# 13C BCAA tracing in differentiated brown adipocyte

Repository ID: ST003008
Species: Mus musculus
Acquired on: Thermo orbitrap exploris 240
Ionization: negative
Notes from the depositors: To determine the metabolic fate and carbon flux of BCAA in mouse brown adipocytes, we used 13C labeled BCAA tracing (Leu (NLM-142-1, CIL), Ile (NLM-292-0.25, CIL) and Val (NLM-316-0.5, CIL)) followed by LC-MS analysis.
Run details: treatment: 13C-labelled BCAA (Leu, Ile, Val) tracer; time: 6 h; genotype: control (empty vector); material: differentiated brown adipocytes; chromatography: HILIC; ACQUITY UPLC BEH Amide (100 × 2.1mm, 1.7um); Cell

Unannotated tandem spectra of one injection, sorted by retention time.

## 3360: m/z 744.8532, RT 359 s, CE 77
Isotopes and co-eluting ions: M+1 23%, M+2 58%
156.991 100
158.989 1
254.968 4
294.904 3
296.902 2
350.870 2
352.868 2

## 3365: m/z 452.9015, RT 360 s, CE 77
59.014 100
61.018 2
61.988 3
83.053 1
156.991 28
158.989 19
219.265 2
231.041 1
360.057 1

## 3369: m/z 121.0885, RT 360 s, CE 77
78.967 1
121.089 100

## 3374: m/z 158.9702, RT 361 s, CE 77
59.014 100
61.018 5

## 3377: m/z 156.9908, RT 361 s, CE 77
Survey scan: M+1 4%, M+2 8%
59.014 100

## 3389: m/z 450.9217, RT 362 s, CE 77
59.014 100
61.988 3
99.062 2
156.991 33
158.989 3
198.141 2
203.940 2
394.970 2

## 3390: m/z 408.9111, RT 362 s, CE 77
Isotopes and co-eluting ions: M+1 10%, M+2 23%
59.014 100
91.121 3
93.108 3
110.124 2
131.974 3
151.148 3
156.991 40
176.819 2
180.905 3
236.861 4

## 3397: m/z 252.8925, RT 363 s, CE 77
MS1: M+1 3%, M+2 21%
53.037 1
59.014 100
67.881 1
69.885 1
98.116 1
119.131 1
130.860 1

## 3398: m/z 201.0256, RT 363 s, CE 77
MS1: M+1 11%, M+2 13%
59.014 100
135.945 2
157.035 6
159.015 2
201.026 11

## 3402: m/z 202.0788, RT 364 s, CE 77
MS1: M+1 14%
59.014 100
61.988 13
87.995 6
121.089 8

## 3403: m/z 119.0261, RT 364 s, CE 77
57.026 5
58.029 7
61.988 4
75.036 100
76.040 99
77.970 4
102.022 3

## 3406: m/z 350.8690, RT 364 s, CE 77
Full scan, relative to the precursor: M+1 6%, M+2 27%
59.014 100
59.970 1
79.874 1
106.145 1
124.959 1
127.917 1
156.991 8
252.014 1
339.322 1

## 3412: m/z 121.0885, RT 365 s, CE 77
76.040 2
121.089 100

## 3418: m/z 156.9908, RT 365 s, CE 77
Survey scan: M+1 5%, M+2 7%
59.014 100

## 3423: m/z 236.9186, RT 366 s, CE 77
59.014 100
59.985 19
60.993 3
71.014 2
72.970 21
87.009 4
95.986 5
98.949 2
99.006 8
99.926 3
116.929 9
117.020 2
130.939 10
217.171 2

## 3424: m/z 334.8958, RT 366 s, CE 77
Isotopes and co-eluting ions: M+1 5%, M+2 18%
59.014 100
59.985 7
72.970 7
99.006 7
130.939 4
141.017 6
156.991 4
236.861 39
236.919 3

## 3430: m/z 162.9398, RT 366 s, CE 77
44.055 2
45.994 5
50.020 2
61.988 100
68.026 5
72.993 2
101.025 2
118.993 63
131.986 2

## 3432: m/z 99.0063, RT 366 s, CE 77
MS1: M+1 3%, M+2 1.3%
41.003 4
48.021 3
59.014 100
71.014 7
99.009 15

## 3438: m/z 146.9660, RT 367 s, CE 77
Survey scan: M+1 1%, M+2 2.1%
45.993 3
61.988 100

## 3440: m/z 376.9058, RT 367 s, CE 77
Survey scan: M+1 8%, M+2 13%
52.966 2
59.014 100
88.029 2
99.007 3
141.017 40
156.991 10
165.088 2
180.926 3
180.952 2
220.887 3
267.852 2
324.919 2

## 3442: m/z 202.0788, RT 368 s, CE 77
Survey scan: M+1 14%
59.014 100
61.988 53
81.995 5
121.089 8
182.870 5

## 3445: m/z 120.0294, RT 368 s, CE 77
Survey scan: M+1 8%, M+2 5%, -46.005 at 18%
46.909 3
57.026 7
58.029 6
59.983 3
61.988 13
75.036 86
76.040 100
120.030 10

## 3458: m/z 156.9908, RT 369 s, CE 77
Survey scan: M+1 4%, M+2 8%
59.014 100
112.923 2

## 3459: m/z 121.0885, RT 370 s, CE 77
61.021 1
76.040 2
121.089 100

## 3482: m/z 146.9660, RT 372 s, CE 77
45.993 3
61.988 100
146.966 2

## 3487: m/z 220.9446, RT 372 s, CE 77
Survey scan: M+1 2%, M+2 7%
56.996 10
59.014 100
59.985 8
99.006 8
122.968 2
139.085 1
178.985 4

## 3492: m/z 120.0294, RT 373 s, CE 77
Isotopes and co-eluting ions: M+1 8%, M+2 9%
41.064 2
45.026 3
48.944 2
50.935 3
57.026 8
58.029 5
61.988 12
75.036 98
76.040 100
79.957 4
81.086 2
101.984 3
113.085 2
120.029 12

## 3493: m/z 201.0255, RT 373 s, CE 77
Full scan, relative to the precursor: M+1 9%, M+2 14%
59.014 100
66.914 1
157.036 6
159.015 3
201.025 12

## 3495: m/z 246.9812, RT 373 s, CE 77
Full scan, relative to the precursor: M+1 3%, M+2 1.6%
53.069 1
58.019 2
58.946 1
59.014 100
61.988 2
75.025 2
102.042 1
123.031 2
141.017 47
152.000 1
165.041 3

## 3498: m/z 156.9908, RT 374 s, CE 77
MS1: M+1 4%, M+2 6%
59.014 100
112.923 3

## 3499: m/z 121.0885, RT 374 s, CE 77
40.019 1
61.988 1
67.899 1
76.040 4
107.049 1
121.089 100

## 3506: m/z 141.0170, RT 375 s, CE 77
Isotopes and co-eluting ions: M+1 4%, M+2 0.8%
59.014 100
141.017 1

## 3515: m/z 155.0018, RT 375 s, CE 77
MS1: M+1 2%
59.014 100
72.993 13
76.970 8

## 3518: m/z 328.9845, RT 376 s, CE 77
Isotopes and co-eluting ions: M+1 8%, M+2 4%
59.014 100
64.931 1
136.842 2
141.017 93
164.978 7
182.989 3
188.939 2
246.981 40
263.085 1
275.753 1
276.084 1

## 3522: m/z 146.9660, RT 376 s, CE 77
45.993 3
61.988 100
146.966 2

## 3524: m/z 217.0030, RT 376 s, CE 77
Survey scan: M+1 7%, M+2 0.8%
59.014 100
132.982 3
174.992 28
217.003 18

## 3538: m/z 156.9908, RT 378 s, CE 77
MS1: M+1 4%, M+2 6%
59.014 100
112.923 5

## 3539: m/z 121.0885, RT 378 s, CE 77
61.021 1
76.040 3
107.049 1
121.089 100

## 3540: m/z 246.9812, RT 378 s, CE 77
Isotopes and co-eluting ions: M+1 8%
59.014 100
61.988 5
95.958 1
105.884 2
123.031 3
141.017 48
164.978 4
177.782 2
182.989 2

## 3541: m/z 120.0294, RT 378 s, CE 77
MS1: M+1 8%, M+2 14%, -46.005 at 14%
45.026 3
57.026 7
58.029 7
61.988 17
75.036 92
76.040 100
79.957 46
120.029 20

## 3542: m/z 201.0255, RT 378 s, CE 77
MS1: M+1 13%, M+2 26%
59.014 100
61.988 2
157.036 8
159.015 2
201.025 13

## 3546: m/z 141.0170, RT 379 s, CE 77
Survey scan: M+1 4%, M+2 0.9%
59.014 100
141.017 1

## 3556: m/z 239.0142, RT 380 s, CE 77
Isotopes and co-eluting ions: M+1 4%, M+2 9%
59.014 1
63.962 98
64.970 11
79.957 2
108.012 100
118.942 2
194.964 9

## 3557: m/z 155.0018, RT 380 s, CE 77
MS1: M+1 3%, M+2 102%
59.014 100
76.970 9
81.962 4
140.033 5

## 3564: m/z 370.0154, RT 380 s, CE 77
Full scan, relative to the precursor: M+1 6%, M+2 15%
61.988 2
63.962 71
64.970 7
79.957 2
108.012 100
194.964 12
239.014 12

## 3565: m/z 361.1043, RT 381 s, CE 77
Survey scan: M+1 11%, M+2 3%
59.014 2
63.962 35
64.970 4
80.025 1
108.013 43
124.007 1
150.042 100
162.042 7
190.015 4
190.037 31
194.964 3
207.064 17
233.924 2
239.015 2

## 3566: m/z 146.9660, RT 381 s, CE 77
45.993 3
61.988 100
146.966 1

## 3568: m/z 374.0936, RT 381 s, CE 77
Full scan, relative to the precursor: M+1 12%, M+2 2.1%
61.988 100

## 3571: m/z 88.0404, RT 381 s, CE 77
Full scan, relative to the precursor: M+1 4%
88.040 100

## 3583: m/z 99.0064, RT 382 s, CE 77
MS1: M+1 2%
59.014 100
67.963 1
71.014 2
87.901 2
99.009 3

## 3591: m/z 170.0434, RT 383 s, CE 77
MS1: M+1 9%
59.014 8
88.040 100
170.044 1

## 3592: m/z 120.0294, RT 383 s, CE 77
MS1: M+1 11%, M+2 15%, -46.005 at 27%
57.026 5
61.988 21
75.036 100
76.040 93
79.957 28
120.029 19

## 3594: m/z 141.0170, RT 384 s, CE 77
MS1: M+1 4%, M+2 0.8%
59.014 100
141.017 1

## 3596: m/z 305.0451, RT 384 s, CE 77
59.014 100
74.025 2
96.046 1
125.036 1
141.017 53
143.046 1
155.083 2
160.007 3
165.067 3
209.057 1
225.052 4
253.047 4

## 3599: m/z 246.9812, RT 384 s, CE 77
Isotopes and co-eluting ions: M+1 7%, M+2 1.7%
59.014 100
78.959 1
141.017 39
164.978 3
182.989 2

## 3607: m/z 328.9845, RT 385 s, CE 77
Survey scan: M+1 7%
59.014 100
141.017 79
164.978 5
182.989 2
246.981 34

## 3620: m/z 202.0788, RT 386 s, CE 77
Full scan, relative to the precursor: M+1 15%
59.014 16
61.988 8
84.896 3
121.029 13
121.089 100

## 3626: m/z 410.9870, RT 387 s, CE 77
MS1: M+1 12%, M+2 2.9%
59.014 64
141.017 68
164.978 5
182.989 2
246.981 100
328.985 2

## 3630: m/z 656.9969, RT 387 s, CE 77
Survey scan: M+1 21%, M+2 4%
141.017 59
164.978 5
182.989 1
188.939 1
246.981 100
270.943 9
328.985 81
352.945 7
410.987 5
434.949 7
516.952 5
598.956 3

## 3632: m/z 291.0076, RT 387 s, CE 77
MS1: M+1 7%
59.014 100
127.001 81
141.017 36

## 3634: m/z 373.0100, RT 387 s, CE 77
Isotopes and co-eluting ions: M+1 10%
59.014 81
127.001 100
141.017 72
209.004 2

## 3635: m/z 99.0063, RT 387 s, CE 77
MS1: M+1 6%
59.014 100
99.006 2

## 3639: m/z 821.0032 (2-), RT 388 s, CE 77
164.978 2
246.981 100
270.942 3
328.984 73
352.945 9
410.987 57
434.948 6
492.990 5
516.952 2
598.954 5
680.957 5
762.961 2

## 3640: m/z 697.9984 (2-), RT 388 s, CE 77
188.939 7
204.971 6
246.981 24
247.984 6
270.943 50
328.985 14
329.988 8
352.945 100
353.949 6
434.948 55
516.951 35
598.955 54
599.958 6
680.957 25

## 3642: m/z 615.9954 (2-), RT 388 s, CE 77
141.017 92
188.939 9
204.970 10
246.981 29
247.985 8
270.943 76
286.974 7
328.984 14
329.988 9
352.945 100
434.948 71
516.952 55
598.955 45
680.958 10

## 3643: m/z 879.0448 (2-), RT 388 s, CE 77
223.020 66
246.981 1
305.023 100
306.026 2
328.984 1
387.026 40
469.029 5

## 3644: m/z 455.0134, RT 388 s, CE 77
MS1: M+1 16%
59.014 83
127.001 93
141.017 100
209.005 5
223.020 2

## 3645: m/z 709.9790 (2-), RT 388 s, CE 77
188.939 6
246.981 4
294.904 15
352.945 4
376.906 100
458.910 73
459.912 6
540.913 34
622.916 57
623.918 5
704.919 55
705.921 6
786.922 23
868.926 4

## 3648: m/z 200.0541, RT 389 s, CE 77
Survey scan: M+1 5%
59.014 1
72.009 28
74.025 12
118.051 100

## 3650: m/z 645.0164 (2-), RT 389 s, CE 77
141.017 100
200.054 14
246.981 56
270.943 27
328.984 51
329.988 9
352.945 44
405.288 10
410.986 37
434.948 38
516.951 24
532.001 9
598.957 22
680.960 9

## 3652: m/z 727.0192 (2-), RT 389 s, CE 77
200.054 23
223.020 19
246.981 100
270.943 25
328.984 73
352.945 65
410.987 86
434.949 32
492.991 23
516.951 17
574.995 25
598.957 29
679.971 14
680.960 22

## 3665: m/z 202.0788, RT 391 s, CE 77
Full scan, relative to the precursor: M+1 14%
45.993 2
59.014 3
61.988 100
72.009 3
74.025 2
101.981 2
118.051 14
121.089 5
159.002 2

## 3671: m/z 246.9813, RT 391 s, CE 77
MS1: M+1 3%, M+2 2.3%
59.014 100
141.017 45
164.978 3
182.989 2
246.982 1

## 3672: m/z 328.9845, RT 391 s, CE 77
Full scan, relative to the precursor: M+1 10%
59.014 100
141.017 86
164.978 6
182.988 2
246.981 35

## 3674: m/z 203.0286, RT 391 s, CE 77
45.994 1
59.014 4
61.988 100
72.009 4
74.025 1
101.981 1
118.051 13
121.089 5
159.003 3
203.028 2

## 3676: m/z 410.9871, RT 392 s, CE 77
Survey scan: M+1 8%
59.014 71
141.017 76
164.978 6
182.989 2
246.981 100
328.985 2

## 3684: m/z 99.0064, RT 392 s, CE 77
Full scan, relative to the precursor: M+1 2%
59.014 100
99.006 2

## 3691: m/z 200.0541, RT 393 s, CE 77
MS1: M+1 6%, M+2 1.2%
59.014 5
72.009 31
74.025 13
118.051 100

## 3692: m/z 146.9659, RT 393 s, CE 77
45.993 3
61.988 100
146.966 1

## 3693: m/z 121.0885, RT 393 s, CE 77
40.019 2
76.040 2
91.107 1
106.871 1
107.028 1
121.089 100

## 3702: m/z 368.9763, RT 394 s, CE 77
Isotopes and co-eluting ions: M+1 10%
59.014 81
59.985 2
79.957 2
99.006 9
141.017 19
166.018 2
167.917 1
188.939 8
204.971 100
206.950 1
246.981 7
286.974 7
287.065 2

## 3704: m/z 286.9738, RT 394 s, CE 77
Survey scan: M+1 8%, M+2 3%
58.963 1
59.014 100
59.985 2
79.957 6
80.965 2
99.006 16
122.968 2
141.017 7
166.018 7
167.022 3
188.940 5
204.971 53
246.982 3
256.151 1

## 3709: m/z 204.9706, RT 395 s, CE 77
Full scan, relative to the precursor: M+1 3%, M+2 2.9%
51.055 2
59.014 100
59.985 2
61.988 3
63.993 2
65.052 2
82.054 1
99.006 15
163.809 1
204.971 3

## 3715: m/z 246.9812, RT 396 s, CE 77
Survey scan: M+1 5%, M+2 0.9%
59.014 100
141.017 39
164.978 3

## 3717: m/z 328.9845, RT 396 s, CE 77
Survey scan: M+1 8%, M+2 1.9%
59.014 100
141.017 79
142.021 1
164.978 5
182.989 4
246.981 30

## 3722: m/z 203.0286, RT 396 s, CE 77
45.993 2
59.014 4
61.988 100
72.009 4
74.025 1
101.981 2
118.051 14
159.002 3
203.029 2

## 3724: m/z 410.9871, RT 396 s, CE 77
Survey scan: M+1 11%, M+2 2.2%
59.014 70
141.017 74
164.978 6
182.989 2
246.899 2
246.981 100
328.985 1

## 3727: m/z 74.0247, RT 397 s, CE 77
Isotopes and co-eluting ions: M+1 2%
74.025 100

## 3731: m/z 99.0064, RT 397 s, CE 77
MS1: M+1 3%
59.014 100
99.009 3

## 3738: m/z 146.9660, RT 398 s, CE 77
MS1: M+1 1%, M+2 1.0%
45.993 3
61.988 100
146.966 2

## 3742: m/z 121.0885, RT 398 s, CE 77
40.019 1
42.931 1
61.021 1
61.988 1
73.010 1
76.039 1
85.925 1
93.035 1
121.089 100
